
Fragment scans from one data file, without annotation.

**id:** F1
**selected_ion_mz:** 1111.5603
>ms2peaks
244.1541 | 33
535.2762 | 3
557.2610 | 100
564.4984 | 6
1059.7020 | 24
1073.5864 | 19
1091.5326 | 3

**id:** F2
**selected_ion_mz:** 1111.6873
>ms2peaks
244.1541 | 100
500.3868 | 92
1059.7020 | 71
1073.5864 | 57

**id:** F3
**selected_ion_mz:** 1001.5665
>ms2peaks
498.3811 | 100
1001.5654 | 46

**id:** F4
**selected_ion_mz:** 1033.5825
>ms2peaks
1001.5654 | 49
1003.5811 | 100

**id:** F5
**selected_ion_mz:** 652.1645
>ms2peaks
371.2199 | 11
433.2933 | 19
485.3585 | 10
497.2887 | 100
521.0688 | 4
524.3703 | 38
549.3624 | 23
581.4538 | 63
589.4241 | 43
591.1470 | 2
601.3827 | 4
610.4332 | 19
617.4187 | 14
621.4124 | 15
627.3658 | 2
641.3829 | 19

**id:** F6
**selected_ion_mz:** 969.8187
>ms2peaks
680.1593 | 100
767.4940 | 32
969.8178 | 89

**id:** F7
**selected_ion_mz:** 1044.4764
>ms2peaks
718.5522 | 11
882.5145 | 16
884.5333 | 38
915.6024 | 100
997.6051 | 60
1044.4733 | 40

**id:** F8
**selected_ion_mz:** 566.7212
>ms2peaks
95.0860 | 7
263.2383 | 5
294.2792 | 19
540.4325 | 33
548.5059 | 100

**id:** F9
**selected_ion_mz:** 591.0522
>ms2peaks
361.0393 | 60
379.0500 | 89
404.9912 | 16
422.9997 | 64
519.0981 | 100
589.0476 | 30
591.0516 | 24

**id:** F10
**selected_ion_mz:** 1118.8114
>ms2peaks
537.2967 | 4
548.5027 | 27
566.5131 | 100
589.2873 | 38

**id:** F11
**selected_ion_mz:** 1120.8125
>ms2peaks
535.2791 | 6
537.2967 | 4
548.5027 | 27
566.5131 | 100
589.2873 | 38

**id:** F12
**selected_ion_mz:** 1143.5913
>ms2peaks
537.2967 | 4
548.5027 | 27
566.5131 | 100
577.2866 | 68
589.2873 | 38
1035.7124 | 12
1081.7317 | 56

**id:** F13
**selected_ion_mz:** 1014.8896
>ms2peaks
395.3307 | 9
520.0862 | 12
562.1347 | 9
580.1455 | 17
602.1269 | 3
620.1415 | 100
636.1132 | 4
914.4101 | 4
938.4490 | 13
956.4588 | 14
974.4710 | 20
1009.5082 | 16
1014.8896 | 2

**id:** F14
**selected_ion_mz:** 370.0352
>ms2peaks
94.9577 | 23
126.9483 | 18
224.0291 | 13
250.0197 | 100

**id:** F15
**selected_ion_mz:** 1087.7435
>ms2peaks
1043.7159 | 100
1075.7422 | 69

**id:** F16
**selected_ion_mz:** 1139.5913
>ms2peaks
549.2940 | 4
571.2768 | 100
1046.6637 | 13

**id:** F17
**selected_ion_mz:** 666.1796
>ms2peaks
510.4663 | 100
537.2871 | 3
574.3602 | 9
605.3184 | 8
605.4222 | 29

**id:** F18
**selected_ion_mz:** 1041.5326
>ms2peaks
343.2224 | 8
441.0806 | 2
538.0954 | 3
566.1655 | 3
612.1713 | 26
652.1642 | 100
938.6730 | 22
1006.4953 | 26
1013.5709 | 35

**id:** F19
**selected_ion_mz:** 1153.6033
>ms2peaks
549.2940 | 4
571.2768 | 100
1046.6637 | 13

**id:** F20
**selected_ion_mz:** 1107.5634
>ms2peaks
244.1543 | 3
1069.7338 | 100
1101.7590 | 79

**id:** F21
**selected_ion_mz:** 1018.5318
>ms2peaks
498.3791 | 15
905.6860 | 2
923.6881 | 39
943.5997 | 8
965.6157 | 13
971.6493 | 100
987.6193 | 12

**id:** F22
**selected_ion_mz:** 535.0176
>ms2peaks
226.9763 | 27
332.9689 | 11
344.9694 | 100
422.9997 | 10
441.0015 | 12
458.0044 | 37
503.0274 | 30
520.0290 | 11

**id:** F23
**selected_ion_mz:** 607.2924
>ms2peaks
526.4589 | 10
563.3617 | 25
607.2907 | 100

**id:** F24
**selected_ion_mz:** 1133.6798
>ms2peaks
545.2682 | 22
565.2327 | 25
575.2765 | 100

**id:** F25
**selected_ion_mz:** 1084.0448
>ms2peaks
575.2765 | 27
577.2862 | 22
722.5918 | 26
760.6084 | 100
1037.7240 | 25
1084.0417 | 21

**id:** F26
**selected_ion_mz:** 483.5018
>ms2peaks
163.0739 | 6
325.2138 | 3
368.4245 | 36
423.2516 | 17
453.2980 | 74
479.2773 | 100

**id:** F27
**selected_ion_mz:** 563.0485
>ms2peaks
361.0393 | 60
379.0500 | 89
404.9912 | 16
519.0981 | 100

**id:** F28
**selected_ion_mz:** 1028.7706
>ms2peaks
520.0859 | 9
576.1496 | 3
634.1556 | 100
650.1310 | 3
666.1794 | 3
988.4850 | 13
1028.7686 | 4

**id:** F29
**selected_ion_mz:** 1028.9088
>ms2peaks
520.0859 | 9
576.1496 | 3
616.1424 | 6
634.1556 | 100
650.1310 | 3
666.1794 | 3
914.4087 | 3

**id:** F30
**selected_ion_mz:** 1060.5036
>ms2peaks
467.3131 | 7
520.0859 | 3
594.1610 | 6
616.1424 | 2
634.1556 | 37
988.4850 | 5
1023.5244 | 3
1028.4817 | 100
1060.5027 | 3

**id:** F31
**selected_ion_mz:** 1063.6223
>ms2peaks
573.2920 | 54
603.3032 | 100
1051.7407 | 18

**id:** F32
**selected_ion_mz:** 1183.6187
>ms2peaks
573.2920 | 54
603.3032 | 100
1063.6240 | 3
1171.6188 | 33

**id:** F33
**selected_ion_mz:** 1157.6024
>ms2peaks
591.3026 | 100
1047.6256 | 3

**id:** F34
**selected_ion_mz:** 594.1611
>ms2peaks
308.1410 | 4
336.1360 | 3
395.2191 | 2
468.3691 | 25
486.3830 | 100
505.2935 | 49
512.2663 | 52
530.2870 | 5
551.2275 | 37

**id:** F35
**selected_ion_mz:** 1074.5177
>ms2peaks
464.2840 | 2
496.3418 | 68
520.3612 | 55
680.1939 | 3
935.9971 | 100
991.6753 | 30

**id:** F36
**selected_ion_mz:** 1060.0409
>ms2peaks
1017.7313 | 64
1060.0383 | 100

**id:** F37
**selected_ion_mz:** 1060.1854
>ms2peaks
1017.7313 | 100

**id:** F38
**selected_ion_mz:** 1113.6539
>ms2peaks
1055.7698 | 100

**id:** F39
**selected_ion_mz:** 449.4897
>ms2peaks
247.1817 | 70
391.2468 | 100
449.4885 | 79

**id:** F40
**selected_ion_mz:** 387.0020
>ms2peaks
235.1690 | 100

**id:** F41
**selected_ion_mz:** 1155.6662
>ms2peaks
1116.6719 | 100

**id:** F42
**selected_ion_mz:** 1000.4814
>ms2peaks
339.2897 | 3
577.2530 | 8
891.6678 | 100
955.6336 | 19

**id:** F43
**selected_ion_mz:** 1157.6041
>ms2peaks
589.2862 | 100

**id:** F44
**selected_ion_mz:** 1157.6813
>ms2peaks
1091.7727 | 100

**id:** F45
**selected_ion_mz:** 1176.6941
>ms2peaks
589.2862 | 91
1091.7727 | 90
1158.6837 | 100

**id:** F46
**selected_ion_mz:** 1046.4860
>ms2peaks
543.2681 | 100
575.5025 | 39
652.1619 | 6

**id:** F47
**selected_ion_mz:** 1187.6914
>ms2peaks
379.3346 | 100

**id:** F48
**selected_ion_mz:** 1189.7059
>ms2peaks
583.3823 | 100

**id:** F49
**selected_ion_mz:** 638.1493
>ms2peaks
477.2987 | 50
521.0678 | 11
538.3347 | 49
638.1488 | 100

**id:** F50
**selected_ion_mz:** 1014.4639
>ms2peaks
638.1490 | 100

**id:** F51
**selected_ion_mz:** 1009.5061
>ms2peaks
575.5019 | 67
580.1446 | 65
883.5032 | 100

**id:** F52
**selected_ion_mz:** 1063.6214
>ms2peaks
481.2929 | 100
1063.6213 | 2

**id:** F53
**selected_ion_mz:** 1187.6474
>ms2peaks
1073.7625 | 100
1187.6436 | 6

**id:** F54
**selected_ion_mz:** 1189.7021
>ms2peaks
605.3180 | 100
1185.6320 | 4

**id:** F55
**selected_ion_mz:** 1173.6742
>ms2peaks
603.3022 | 100

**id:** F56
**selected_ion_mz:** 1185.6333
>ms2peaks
1173.6748 | 100
1185.6320 | 19

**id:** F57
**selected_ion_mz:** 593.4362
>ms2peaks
326.0909 | 3
407.1462 | 3
408.1339 | 3
425.1577 | 24
437.1671 | 2
443.1681 | 27
461.1795 | 100
557.1982 | 3
575.2093 | 5
593.4341 | 2

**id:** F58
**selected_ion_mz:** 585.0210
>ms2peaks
365.0074 | 57
523.9929 | 100

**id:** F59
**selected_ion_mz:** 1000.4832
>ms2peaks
606.1580 | 100
674.1462 | 13
955.5589 | 21

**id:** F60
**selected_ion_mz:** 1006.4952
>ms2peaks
612.1708 | 16
680.1590 | 100

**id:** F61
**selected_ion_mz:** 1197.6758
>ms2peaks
1197.6752 | 100

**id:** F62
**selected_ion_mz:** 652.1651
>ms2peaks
186.1862 | 3
311.2963 | 26
368.3541 | 50
412.3694 | 4
431.2908 | 4
442.4265 | 6
468.4456 | 100
505.2920 | 9
521.0702 | 8
532.4437 | 3
551.3345 | 6
591.1475 | 6
609.1583 | 3
652.1647 | 56

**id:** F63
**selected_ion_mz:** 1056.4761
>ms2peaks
463.3172 | 18
498.3784 | 21
680.1590 | 9
895.7009 | 15
942.6217 | 100
1044.4562 | 5
1056.4731 | 6

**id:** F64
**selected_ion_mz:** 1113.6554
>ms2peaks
582.3360 | 100

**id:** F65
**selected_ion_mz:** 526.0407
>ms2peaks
238.9763 | 74
298.9977 | 83
307.0018 | 46
325.0125 | 70
411.0231 | 16
458.0049 | 100

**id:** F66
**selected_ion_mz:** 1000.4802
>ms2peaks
620.1414 | 22
620.1708 | 21
637.4786 | 4
864.6533 | 100
995.5888 | 10
996.4562 | 31

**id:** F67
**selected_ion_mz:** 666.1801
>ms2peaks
245.1539 | 10
348.1782 | 26
591.4335 | 100
626.3697 | 15
666.1801 | 77

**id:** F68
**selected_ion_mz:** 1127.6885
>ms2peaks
1127.6866 | 100

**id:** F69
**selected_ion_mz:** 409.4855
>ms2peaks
163.1487 | 14
173.0962 | 5
187.1115 | 5
225.1273 | 5
227.1431 | 16
265.1582 | 7
266.2490 | 7
278.2482 | 17
284.1768 | 11
285.1852 | 100
296.2581 | 28
299.1997 | 9
339.2310 | 11
342.2644 | 50
382.3326 | 15
409.4841 | 6

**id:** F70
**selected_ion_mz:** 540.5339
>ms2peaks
234.0731 | 45
337.2334 | 100

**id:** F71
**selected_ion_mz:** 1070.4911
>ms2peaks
694.1756 | 72
936.6784 | 100
1070.4897 | 73

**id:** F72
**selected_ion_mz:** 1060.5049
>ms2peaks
718.5496 | 10
975.5639 | 5
977.5814 | 100
987.5512 | 24
1060.5032 | 2

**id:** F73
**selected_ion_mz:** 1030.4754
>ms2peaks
592.1419 | 19
636.1325 | 2
654.1711 | 2
896.7181 | 100
971.5528 | 5
1028.4794 | 82

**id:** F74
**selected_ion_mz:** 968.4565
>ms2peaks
853.6494 | 18
896.7181 | 100
